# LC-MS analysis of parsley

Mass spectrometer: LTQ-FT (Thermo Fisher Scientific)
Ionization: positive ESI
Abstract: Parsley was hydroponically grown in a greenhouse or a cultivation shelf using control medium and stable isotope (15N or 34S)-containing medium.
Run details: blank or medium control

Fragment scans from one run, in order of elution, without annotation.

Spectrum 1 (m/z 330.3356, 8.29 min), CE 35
mz;int %
102.068;2
105.999;6
289.030;6
312.364;100

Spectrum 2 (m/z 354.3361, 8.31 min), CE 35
mz;int %
312.839;2
326.360;100
336.101;5
337.068;3
339.064;3

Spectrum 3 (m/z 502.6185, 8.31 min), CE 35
mz;int %
349.108;41
440.186;46
446.233;53
455.741;80
473.384;33
481.940;34
484.054;45
484.719;100
485.434;79
487.095;50

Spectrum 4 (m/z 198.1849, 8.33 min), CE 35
mz;int %
68.945;46
81.050;39
83.022;100
94.981;58
97.008;96
104.944;90
105.962;94
107.068;50
120.971;42
180.019;68

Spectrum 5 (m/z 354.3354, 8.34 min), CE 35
mz;int %
227.028;31
267.005;94
281.305;31
285.031;29
308.268;98
310.316;26
312.957;74
331.219;49
336.304;100
339.108;33

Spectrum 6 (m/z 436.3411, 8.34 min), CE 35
mz;int %
149.028;5
279.009;7
286.276;3
375.416;2
390.904;100
391.658;9
395.023;10
399.888;5
418.033;23
418.800;3

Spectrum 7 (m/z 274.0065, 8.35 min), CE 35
mz;int %
149.108;26
161.171;27
189.047;22
203.082;18
229.179;26
233.034;100
246.268;17
251.127;38
256.211;75
257.308;23

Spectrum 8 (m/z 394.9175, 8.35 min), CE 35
mz;int %
145.129;22
158.992;21
241.279;26
255.247;27
293.267;24
325.262;22
351.008;19
353.764;74
376.188;100
377.303;44

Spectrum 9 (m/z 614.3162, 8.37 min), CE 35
mz;int %
322.821;49
413.768;22
459.367;27
509.242;29
513.038;25
567.469;15
572.817;100
596.019;83
596.990;35
606.153;22

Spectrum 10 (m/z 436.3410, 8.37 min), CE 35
mz;int %
149.070;6
279.284;4
315.128;3
383.459;3
390.354;19
391.133;100
394.764;10
395.469;4
417.828;26
418.924;17

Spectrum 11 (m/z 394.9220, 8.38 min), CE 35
mz;int %
159.199;23
205.019;24
255.210;29
283.240;36
293.122;39
353.820;77
374.240;23
376.232;36
377.068;100
379.912;33

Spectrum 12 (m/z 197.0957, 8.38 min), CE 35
mz;int %
104.960;100
118.967;33
179.040;5

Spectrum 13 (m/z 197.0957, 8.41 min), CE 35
mz;int %
104.942;100
119.033;33
179.102;4

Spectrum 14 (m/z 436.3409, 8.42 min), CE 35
mz;int %
149.127;6
279.000;4
390.362;16
391.070;100
392.155;3
393.292;3
394.729;10
399.888;3
413.138;3
417.969;13

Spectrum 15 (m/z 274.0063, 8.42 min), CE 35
mz;int %
172.145;10
173.183;7
174.955;8
217.188;18
228.039;9
232.898;100
245.177;20
251.047;10
255.151;58
255.986;88

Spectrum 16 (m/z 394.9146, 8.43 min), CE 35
mz;int %
158.949;23
185.128;30
264.856;24
293.048;44
325.362;35
338.987;24
351.041;18
353.792;59
359.338;27
377.217;100

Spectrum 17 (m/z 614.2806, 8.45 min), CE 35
mz;int %
330.059;57
445.477;45
448.013;46
513.404;73
515.492;88
577.178;91
591.621;54
595.637;98
596.621;100
599.102;47

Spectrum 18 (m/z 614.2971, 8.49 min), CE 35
mz;int %
355.254;34
502.408;23
534.730;47
567.279;24
569.138;100
570.737;23
586.523;20
594.065;24
595.810;87
596.694;39

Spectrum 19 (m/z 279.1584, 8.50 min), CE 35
mz;int %
121.049;2
149.038;32
167.018;8
201.157;3
204.842;100
222.743;2
237.838;20
243.173;3
251.173;2
260.999;19

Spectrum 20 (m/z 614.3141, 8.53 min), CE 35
mz;int %
265.275;15
307.371;13
488.998;17
497.336;15
509.175;23
577.771;13
595.975;100
596.671;21
597.320;23
603.177;14

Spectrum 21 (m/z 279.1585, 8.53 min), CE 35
mz;int %
149.071;27
167.027;10
205.021;100
207.150;3
233.100;3
236.885;4
237.918;20
260.965;12
261.979;2
264.199;3

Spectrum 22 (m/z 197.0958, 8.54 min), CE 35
mz;int %
104.949;100
119.024;32
179.011;5

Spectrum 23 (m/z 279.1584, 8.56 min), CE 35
mz;int %
149.024;32
167.040;9
204.144;6
204.873;100
233.060;4
235.054;2
237.801;28
261.232;16

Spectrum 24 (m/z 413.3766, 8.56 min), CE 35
mz;int %
159.187;32
173.199;29
255.221;30
273.330;34
275.280;30
287.348;33
338.995;32
372.128;44
385.381;35
394.916;100

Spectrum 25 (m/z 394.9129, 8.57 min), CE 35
mz;int %
158.919;23
209.044;19
283.238;54
293.102;29
330.216;26
339.247;36
349.220;25
353.800;100
376.260;22
377.196;78

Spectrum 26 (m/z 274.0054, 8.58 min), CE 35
mz;int %
147.056;12
189.113;17
203.090;18
233.107;100
241.104;10
245.266;10
246.257;18
251.078;40
255.310;95
256.148;63

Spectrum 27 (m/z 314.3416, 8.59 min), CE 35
mz;int %
268.304;6
272.308;3
273.002;5
296.309;100
297.022;9

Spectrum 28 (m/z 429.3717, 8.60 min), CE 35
mz;int %
253.006;6
271.216;8
289.275;7
313.292;7
341.280;18
344.311;6
387.957;10
393.277;38
401.776;6
411.293;100

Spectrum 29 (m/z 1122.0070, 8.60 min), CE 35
mz;int %
678.286;10
777.992;13
858.314;8
878.113;26
879.218;11
890.100;72
891.221;12
899.160;7
990.181;100
991.107;12

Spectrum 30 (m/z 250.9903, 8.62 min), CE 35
mz;int %
174.937;20
180.107;13
205.113;11
208.976;47
209.932;52
222.853;14
226.896;15
232.257;13
233.090;100
235.005;21
